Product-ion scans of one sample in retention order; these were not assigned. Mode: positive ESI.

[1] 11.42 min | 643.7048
strong (>30%): 640.411 641.427 640.918 641.683 439.284 497.318 175.139 431.282 555.368 424.276

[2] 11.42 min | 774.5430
strong (>30%): 774.533
medium (5-30%): 725.835 726.169 725.499 438.293 395.255 726.506 482.319 511.338
weak (<5%): 737.499

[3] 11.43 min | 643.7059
strong (>30%): 640.411 640.913 446.286 475.305 641.431 533.353 569.389 504.332 395.253 555.867

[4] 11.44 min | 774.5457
strong (>30%): 725.836 725.500 726.171 726.507 482.316
medium (5-30%): 438.286 453.297 737.505 117.096 233.179

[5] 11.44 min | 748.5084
strong (>30%): 725.835 725.500 726.168 726.504
medium (5-30%): 745.180 744.845 726.839 745.513 727.171
weak (<5%): 745.844

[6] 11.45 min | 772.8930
strong (>30%): 725.834 725.499 726.169
medium (5-30%): 99.086 157.127 395.257 737.504 438.292 226.955 117.095

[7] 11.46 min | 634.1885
strong (>30%): 634.180
medium (5-30%): 226.957 158.967 631.410 630.672
weak (<5%): 525.352 395.254 409.270 632.415 461.296

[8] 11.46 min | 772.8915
strong (>30%): 725.832 725.503 726.173 438.295 726.505 409.268 424.273 467.311 511.337 395.254

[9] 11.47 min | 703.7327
strong (>30%): 226.956 519.330 99.088 417.265 447.288 482.316 700.468 467.310 701.488 496.335

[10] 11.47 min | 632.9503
strong (>30%): 226.956 631.406 630.679 395.255 460.312 117.098 403.253 533.346 158.971 419.258

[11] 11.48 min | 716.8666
strong (>30%): 714.728 714.981 714.478 715.230 438.292 496.335 467.313 380.251 525.356
medium (5-30%): 389.257

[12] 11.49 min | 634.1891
strong (>30%): 631.406 226.957 525.351 461.298 158.970 447.294 438.288 518.348 632.416 467.307

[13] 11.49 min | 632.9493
strong (>30%): 158.970 631.409 226.955 511.339 496.333 631.176 554.378 554.877 519.334 447.301

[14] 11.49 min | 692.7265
strong (>30%): 692.717
medium (5-30%): 689.217 533.353 678.206 621.412 606.402 525.350 548.362 417.266 432.276

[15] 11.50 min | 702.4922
strong (>30%): 226.954 699.470 554.378 681.959 533.360 99.088 438.293 700.477 388.244 467.813

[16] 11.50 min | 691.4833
strong (>30%): 689.217 689.456 555.370 117.097 468.297 688.961 656.197 186.130 475.306 431.283

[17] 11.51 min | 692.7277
strong (>30%): 497.333 562.373 689.450 548.354 403.252 570.373 417.268 446.286 389.244 533.355

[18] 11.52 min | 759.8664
strong (>30%): 759.858
medium (5-30%): 438.292
weak (<5%): 409.273 467.317 431.283 563.380 554.376 737.507 460.304 525.354

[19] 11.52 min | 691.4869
strong (>30%): 689.216 117.098 689.455 689.717 389.263 540.357 447.289 467.308 670.961 461.290

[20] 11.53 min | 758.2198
strong (>30%): 467.315 431.282 117.097 402.263 460.307 737.510 380.251 175.137 621.417 489.330

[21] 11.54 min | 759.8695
strong (>30%): 496.336 467.316 737.507 460.304 438.288 117.098 409.271 431.286 447.295 402.266

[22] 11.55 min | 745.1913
strong (>30%): 745.182
medium (5-30%): 725.832 725.501 726.170 438.293 467.313 726.498 409.268 496.335 525.354

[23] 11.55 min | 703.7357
strong (>30%): 226.955 467.306 117.097 158.969 496.333 447.302 496.838 505.335 634.424 409.269

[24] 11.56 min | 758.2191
strong (>30%): 431.280 117.095 518.346 447.298 467.316 563.380 409.266 496.331 438.293 679.454

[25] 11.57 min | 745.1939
strong (>30%): 725.496 725.836 467.312 496.330 438.292 447.294 726.170 737.501 679.459 409.272

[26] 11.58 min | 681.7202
strong (>30%): 678.450 117.096 679.458 226.954 526.340 175.138 526.845 577.378 678.195 395.259

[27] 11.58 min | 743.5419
strong (>30%): 740.503 438.291 725.497 467.312 525.349 725.836 409.271 740.841 621.419 679.463

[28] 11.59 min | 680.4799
strong (>30%): 677.408 678.451 677.457 678.207 678.414 504.327 677.957 676.962 677.214 438.285

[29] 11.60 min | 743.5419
strong (>30%): 467.313 740.508 737.507 496.331 175.138 679.464 505.339 438.292 409.270 525.354

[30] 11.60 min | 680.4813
strong (>30%): 677.413 677.466 677.215 677.958 678.419 475.316 678.197 117.095 417.265 577.376

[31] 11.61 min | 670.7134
strong (>30%): 667.444 667.706 667.200 475.310 460.308 424.279 504.332 533.349 562.374 540.862

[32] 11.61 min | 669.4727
strong (>30%): 666.210 666.457 667.205 667.448 665.959 666.713 666.951 226.958
medium (5-30%): 667.114 158.969

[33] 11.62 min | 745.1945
strong (>30%): 467.311 438.292 409.272 496.331 737.505 621.421 447.297 525.354 679.463 389.253

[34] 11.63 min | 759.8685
strong (>30%): 759.857
medium (5-30%): 460.303
weak (<5%): 431.284 467.312 489.327 409.269 117.097 380.248 737.506 433.278

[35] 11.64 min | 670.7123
strong (>30%): 667.198 533.349 562.370 667.451 424.273 667.692 475.314 606.401 511.332 519.333

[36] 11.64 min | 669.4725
strong (>30%): 666.460 666.210 666.710 665.958 666.955
medium (5-30%): 667.453 226.955 475.310 158.969 526.335

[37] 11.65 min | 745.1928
strong (>30%): 409.271 467.311 438.290 525.353 496.332 447.294 679.463 737.502 380.251 467.813

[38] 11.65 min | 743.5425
strong (>30%): 496.334 447.295 467.311 737.502 409.270 438.290 505.336 679.460 380.250 563.375

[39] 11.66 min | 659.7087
strong (>30%): 656.187 656.440 656.693 424.275 504.837 409.273 417.267 656.955 475.311
medium (5-30%): 175.135

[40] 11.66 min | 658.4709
strong (>30%): 656.194 656.442 655.938 656.684
medium (5-30%): 424.283 438.293 525.351 656.936 554.378 511.339

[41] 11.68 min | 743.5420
strong (>30%): 467.311 447.293 737.501 409.270 438.288 496.331 621.415 525.350 679.456 563.377

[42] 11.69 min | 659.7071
strong (>30%): 656.446 656.188 656.938 525.358 417.267 656.684 540.857 569.378 361.221 563.373

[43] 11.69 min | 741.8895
strong (>30%): 496.331 467.310 438.289 409.267 525.351 447.293 737.501 438.790 380.248 467.812

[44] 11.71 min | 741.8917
strong (>30%): 467.312 438.289 496.330 409.268 505.333 447.294 737.499 525.354 621.417 380.248

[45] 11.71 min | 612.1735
strong (>30%): 609.346 226.960 460.303 588.391 610.432 554.371 438.288 525.355 158.969 496.328

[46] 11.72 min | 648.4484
strong (>30%): 645.432 645.180 644.934
medium (5-30%): 646.439 645.686 646.931 226.955 634.417 511.323 562.375

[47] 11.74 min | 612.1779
strong (>30%): 609.334 87.052 226.957 447.295 158.968 610.345 591.387 533.345 475.313

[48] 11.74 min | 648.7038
strong (>30%): 645.190 646.431 645.431 417.271 645.689 466.310 395.255 511.334 645.928 634.426

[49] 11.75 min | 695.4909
strong (>30%): 692.717 692.966 692.467 693.217
medium (5-30%): 681.959 693.470 681.708 681.461 693.722 380.251

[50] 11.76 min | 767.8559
strong (>30%): 745.184 744.850 745.519 745.855
medium (5-30%): 746.188 764.526 226.959 764.194 764.862 746.525

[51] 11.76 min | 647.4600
strong (>30%): 645.184 645.436 644.939
medium (5-30%): 402.262 641.431 99.088 117.098 554.373 381.243 612.421

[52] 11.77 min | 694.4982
strong (>30%): 692.719 692.968 692.467
medium (5-30%): 691.468 681.713 681.462 438.285 496.332 447.296 117.096

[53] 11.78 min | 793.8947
strong (>30%): 745.183 745.517 744.854 540.356
medium (5-30%): 511.339 525.348 380.250 745.855 447.298 453.295

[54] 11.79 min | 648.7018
strong (>30%): 446.286 475.307 460.308 569.378 117.097 496.334 645.196 645.686 576.398 388.250

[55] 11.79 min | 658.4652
strong (>30%): 438.293 467.317 525.356 409.275 489.827 468.306 526.344 599.394 389.254 447.292

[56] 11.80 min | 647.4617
strong (>30%): 645.430 645.186 409.274 504.329 468.310 380.249 540.855 620.410 388.241 351.232

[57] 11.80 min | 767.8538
strong (>30%): 745.184 744.850 745.518 745.851 764.531
medium (5-30%): 764.864 764.198 765.200 746.187 765.524

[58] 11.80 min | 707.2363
strong (>30%): 707.228
medium (5-30%): 703.720 703.980 704.480 670.458 692.713 692.965 705.474 577.378 226.956

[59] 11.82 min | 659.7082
strong (>30%): 659.699
weak (<5%): 467.318 496.335 117.097 438.288 409.776 554.375 409.274 583.400 525.856

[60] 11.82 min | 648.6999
strong (>30%): 648.691
weak (<5%): 646.432 569.386 467.308 646.931 446.287 547.367 489.326 431.284 453.296

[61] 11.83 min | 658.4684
strong (>30%): 496.337 175.139 525.353 467.313 305.164 653.417 409.268 460.304 380.247 518.851

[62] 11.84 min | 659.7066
strong (>30%): 659.698
weak (<5%): 496.335 525.355 460.305 467.312 117.095 409.270 438.295 425.266 657.941

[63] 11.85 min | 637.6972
strong (>30%): 634.179 226.955 409.274 158.969 389.251 634.682 380.254 90.984 554.885 634.438

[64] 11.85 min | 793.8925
strong (>30%): 744.850 745.183 745.524 511.338 569.383
medium (5-30%): 482.319 380.251 709.479 745.850 679.463

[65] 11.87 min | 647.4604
strong (>30%): 431.281 409.272 460.305 402.264 525.355 373.239 496.837 117.096 447.293 468.302

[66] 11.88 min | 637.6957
strong (>30%): 226.955 438.289 554.378 439.277 525.352 424.273 158.969 634.418
medium (5-30%): 467.318 409.269

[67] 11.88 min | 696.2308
strong (>30%): 696.221
medium (5-30%): 692.970 525.360 692.717 410.265 671.460 681.706 681.443
weak (<5%): 693.460 117.096

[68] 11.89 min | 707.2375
strong (>30%): 705.465 133.091 484.982 117.096 519.329 419.272 525.357 670.951 704.470 554.873

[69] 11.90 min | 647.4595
strong (>30%): 438.290 467.310 496.329 402.264 497.334 461.287 373.241 583.398 525.350 438.794

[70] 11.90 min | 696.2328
strong (>30%): 692.720 584.378 692.974 693.219 409.270 157.130 555.363 461.292 554.386 417.274

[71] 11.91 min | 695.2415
strong (>30%): 695.232 692.713 692.467 691.972 692.977 380.248 496.324 504.333 693.456 583.390

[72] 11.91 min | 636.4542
strong (>30%): 226.955 467.309 634.428 158.970 410.264 438.292 409.272 389.254 496.334 633.420

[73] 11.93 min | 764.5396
strong (>30%): 764.531
medium (5-30%): 745.183 744.849 745.516 409.270 438.297 467.316 380.251 737.510 525.358

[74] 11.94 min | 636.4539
strong (>30%): 226.958 525.356 554.373 409.266 158.972 467.317 583.401 389.255 496.333
medium (5-30%): 554.876

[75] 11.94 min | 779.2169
strong (>30%): 779.208
weak (<5%): 467.312 409.268 460.308 175.141 547.370 431.283 402.259 554.378 447.291

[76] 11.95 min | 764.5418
strong (>30%): 467.313 409.271 438.291 745.182 744.845 737.498 496.335 447.296 525.855 496.840

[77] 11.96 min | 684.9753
strong (>30%): 681.711 681.956 682.207 681.456 649.435 682.465 670.707 226.955 446.293 133.092

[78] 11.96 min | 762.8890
strong (>30%): 467.312 525.353 438.290 496.331 409.269 621.423 447.297 737.505 563.379 505.333

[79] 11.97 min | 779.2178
strong (>30%): 779.206
medium (5-30%): 431.288
weak (<5%): 489.325 518.344 496.330 525.361 117.097 402.263 215.150 467.316

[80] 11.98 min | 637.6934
strong (>30%): 467.314 226.955 526.353 438.289 525.349 117.096 380.253 447.295 496.331 554.376

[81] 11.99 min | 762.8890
strong (>30%): 467.310 447.296 496.335 438.292 380.250 409.268 737.502 525.354 117.096 505.337

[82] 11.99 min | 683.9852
strong (>30%): 681.212 680.712 681.955 681.710 681.459 680.969 417.264 620.415 682.214 562.378

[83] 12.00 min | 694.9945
strong (>30%): 691.978 691.735 612.404 692.227 226.955 691.463 467.308 570.372 525.353 693.465

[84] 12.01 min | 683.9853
strong (>30%): 680.969 680.713 680.469 681.219 681.448 681.707 504.333 681.956 496.337 679.454

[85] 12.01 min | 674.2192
strong (>30%): 670.955 670.707 671.199 671.450 659.445 475.307
medium (5-30%): 482.314 526.344 417.266 175.138

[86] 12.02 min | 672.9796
strong (>30%): 670.701 670.440 670.957 669.433 669.934 671.207
medium (5-30%): 671.446 467.317 642.426 496.331

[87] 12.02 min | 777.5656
strong (>30%): 467.311 460.305 409.272 496.336 438.293 117.098 518.346 175.137 547.871 723.482

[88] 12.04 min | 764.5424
strong (>30%): 409.270 438.290 467.314 496.334 525.357 447.295 737.502 679.463 467.814 380.247

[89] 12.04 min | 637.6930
strong (>30%): 226.957 496.329 496.837 438.293 525.353 409.271 467.315 467.813 554.372 526.852

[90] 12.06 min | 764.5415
strong (>30%): 764.530
medium (5-30%): 438.293 467.312 496.333 447.294 525.353 409.270
weak (<5%): 737.508 554.373 621.419

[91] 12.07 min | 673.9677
strong (>30%): 670.709 424.277 402.261 417.267 157.128 453.300 670.952 482.323 431.273 670.447

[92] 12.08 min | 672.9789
strong (>30%): 669.433 670.448 669.930 612.419 670.954 380.252 671.206 497.326 424.275 555.372

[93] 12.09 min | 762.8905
strong (>30%): 467.314 525.355 496.332 438.291 447.296 409.271 737.502 554.376 380.250 621.418

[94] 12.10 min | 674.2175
strong (>30%): 674.208
weak (<5%): 496.338 651.429 409.268 417.266 431.285 569.383 467.316 389.259 670.706

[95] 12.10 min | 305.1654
strong (>30%): 305.161
medium (5-30%): 303.147 91.061 212.237

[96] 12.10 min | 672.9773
strong (>30%): 669.937 670.446 669.435 670.953 117.098 496.335 446.294 409.280 569.379 554.878

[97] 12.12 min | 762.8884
strong (>30%): 467.313 438.292 496.337 409.272 525.354 447.297 679.459 380.249 621.423 563.377

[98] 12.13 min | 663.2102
strong (>30%): 663.202
medium (5-30%): 525.355 659.705 511.340 117.098 660.448 226.958 659.950
weak (<5%): 467.309 554.872

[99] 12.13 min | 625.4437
strong (>30%): 622.034 226.956 158.971 623.035 417.269 525.359 504.328 467.315 496.339 218.923

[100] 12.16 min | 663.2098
strong (>30%): 663.200
medium (5-30%): 226.957 496.334 482.316
weak (<5%): 504.338 117.096 659.944 395.751 438.289 525.351

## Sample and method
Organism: Mus musculus
MS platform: impact
Study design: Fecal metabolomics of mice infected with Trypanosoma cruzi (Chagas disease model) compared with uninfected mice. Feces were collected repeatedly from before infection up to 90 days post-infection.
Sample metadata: extract: 50% methanol; treatment: Trypanosoma cruzi infection (CL+Luc); latitude and longitude as deposited: 32.84 N, 117.26 W; health: Chagas disease (infected); method: LC-MS C18 positive ESI, maXis Impact; infection phase: post; material: feces; time: day 28 post-infection
